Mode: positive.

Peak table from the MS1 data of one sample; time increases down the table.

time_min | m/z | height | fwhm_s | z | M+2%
2.96 | 538.283 | 3.2e3 | 2 | 2 | -
2.96 | 743.337 | 3.2e3 | 3 | 3 | -
2.97 | 564.357 | 1.0e4 | 2 | - | -
2.97 | 606.846 | 8.9e3 | 2 | 2 | -
2.97 | 177.951 | 5.3e3 | 3 | - | -
2.98 | 569.306 | 7.4e3 | 2 | - | -
2.98 | 381.847 | 4.8e3 | 2 | - | -
2.98 | 276.126 | 3.6e3 | 2 | - | -
2.98 | 956.596 | 4.0e3 | 4 | - | -
2.98 | 523.932 | 3.8e3 | 2 | - | -
2.98 | 578.294 | 3.7e3 | 2 | - | -
2.98 | 648.841 | 3.5e3 | 3 | - | -
2.98 | 648.331 | 3.3e3 | 3 | - | -
2.99 | 459.980 | 2.0e4 | 2 | - | -
2.99 | 468.968 | 1.2e4 | 2 | - | -
2.99 | 468.718 | 1.2e4 | 2 | 2 | -
2.99 | 624.951 | 6.9e3 | 3 | - | -
2.99 | 917.447 | 5.0e3 | 2 | 2 | -
2.99 | 956.742 | 4.9e3 | 3 | - | -
2.99 | 375.378 | 4.6e3 | 2 | - | -
2.99 | 956.885 | 3.9e3 | 3 | - | -
2.99 | 578.621 | 3.5e3 | 4 | 3 | -
3.00 | 236.999 | 4.9e3 | 2 | - | -
3.00 | 436.754 | 1.9e4 | 2 | 2 | -
3.00 | 664.659 | 6.3e3 | 2 | 3 | -
3.00 | 126.990 | 4.4e3 | 24 | - | -
3.00 | 508.792 | 3.8e3 | 2 | 2 | -
3.00 | 183.184 | 3.6e3 | 3 | - | -
3.01 | 312.177 | 7.9e3 | 2 | - | -
3.01 | 237.210 | 7.5e3 | 3 | - | -
3.01 | 231.907 | 5.8e3 | 6 | - | -
3.01 | 129.978 | 3.9e3 | 93 | - | -
3.02 | 316.056 | 2.0e4 | 1 | - | -
3.02 | 188.919 | 1.1e4 | 1 | - | -
3.02 | 120.080 | 8.4e3 | 1 | - | -
3.02 | 280.096 | 7.8e3 | 3 | - | -
3.02 | 77.039 | 7.7e3 | 1 | - | -
3.02 | 273.955 | 6.0e3 | 19 | - | -
3.02 | 216.949 | 4.3e3 | 4 | - | -
3.02 | 100.111 | 4.2e3 | 2 | - | -
3.02 | 167.012 | 1.6e4 | 117 | - | -
3.02 | 255.942 | 1.4e4 | 9 | - | -
3.02 | 272.933 | 8.1e3 | 21 | - | -
3.02 | 541.287 | 6.8e3 | 2 | - | -
3.02 | 176.554 | 4.6e3 | 32 | - | -
3.03 | 652.355 | 4.2e3 | 2 | 3 | -
3.03 | 783.852 | 3.9e3 | 3 | 2 | -
3.03 | 613.338 | 4.2e3 | 1 | - | -
3.04 | 553.950 | 1.2e4 | 2 | 3 | -
3.04 | 547.777 | 1.1e4 | 2 | 2 | -
3.04 | 608.384 | 6.8e3 | 2 | - | -
3.04 | 179.064 | 3.2e3 | 3 | - | -
3.04 | 177.951 | 5.3e3 | 16 | - | -
3.04 | 236.999 | 5.0e3 | 3 | - | -
3.05 | 665.349 | 4.7e3 | 3 | - | -
3.05 | 643.318 | 4.5e3 | 2 | 3 | -
3.06 | 520.270 | 5.4e3 | 3 | 3 | -
3.06 | 257.975 | 5.2e3 | 8 | - | -
3.06 | 273.951 | 4.8e3 | 5 | - | -
3.06 | 168.024 | 4.0e3 | 120 | - | -
3.06 | 551.694 | 6.4e3 | 2 | - | -
3.06 | 551.494 | 4.7e3 | 3 | - | -
3.06 | 689.365 | 4.3e3 | 2 | - | -
3.06 | 458.500 | 4.0e3 | 3 | - | -
3.06 | 458.252 | 3.9e3 | 2 | 2 | -
3.06 | 552.098 | 3.4e3 | 2 | - | -
3.07 | 615.331 | 8.0e3 | 2 | - | -
3.07 | 551.899 | 4.8e3 | 2 | - | -
3.07 | 662.815 | 3.5e3 | 2 | 2 | -
3.07 | 374.304 | 3.3e3 | 2 | - | -
3.07 | 540.288 | 3.2e3 | 2 | - | -
3.08 | 721.346 | 9.8e3 | 2 | 2 | -
3.08 | 588.869 | 9.0e3 | 2 | - | -
3.08 | 327.145 | 7.4e3 | 2 | 2 | -
3.08 | 370.667 | 6.1e3 | 2 | - | -
3.08 | 493.884 | 5.9e3 | 2 | 3 | -
3.08 | 609.806 | 5.2e3 | 2 | - | -
3.08 | 609.557 | 3.6e3 | 2 | 2 | -
3.08 | 505.768 | 9.9e3 | 2 | 1 | -
3.08 | 558.275 | 8.7e3 | 2 | 3 | -
3.08 | 818.432 | 5.9e3 | 3 | 1 | -
3.08 | 817.929 | 5.3e3 | 2 | 2 | -
3.08 | 370.914 | 3.8e3 | 2 | - | -
3.08 | 255.010 | 3.3e3 | 17 | - | -
3.09 | 556.990 | 1.5e4 | 2 | 3 | -
3.09 | 427.735 | 3.9e3 | 2 | - | -
3.09 | 427.481 | 3.7e3 | 2 | - | -
3.09 | 569.633 | 3.6e3 | 3 | 3 | -
3.09 | 272.933 | 7.6e3 | 7 | - | -
3.09 | 652.409 | 4.9e3 | 2 | - | -
3.09 | 326.067 | 3.7e3 | 2 | - | -
3.09 | 491.260 | 3.3e3 | 1 | - | -
3.09 | 541.783 | 3.2e3 | 2 | 2 | -
3.10 | 443.007 | 6.2e3 | 2 | - | -
3.10 | 167.549 | 4.7e3 | 156 | - | -
3.10 | 740.977 | 3.2e3 | 3 | - | -
3.11 | 590.817 | 1.1e4 | 2 | 2 | -
3.11 | 231.907 | 6.3e3 | 8 | - | -
3.11 | 442.754 | 5.8e3 | 2 | 2 | -
3.11 | 243.206 | 1.5e4 | 3 | 1 | -
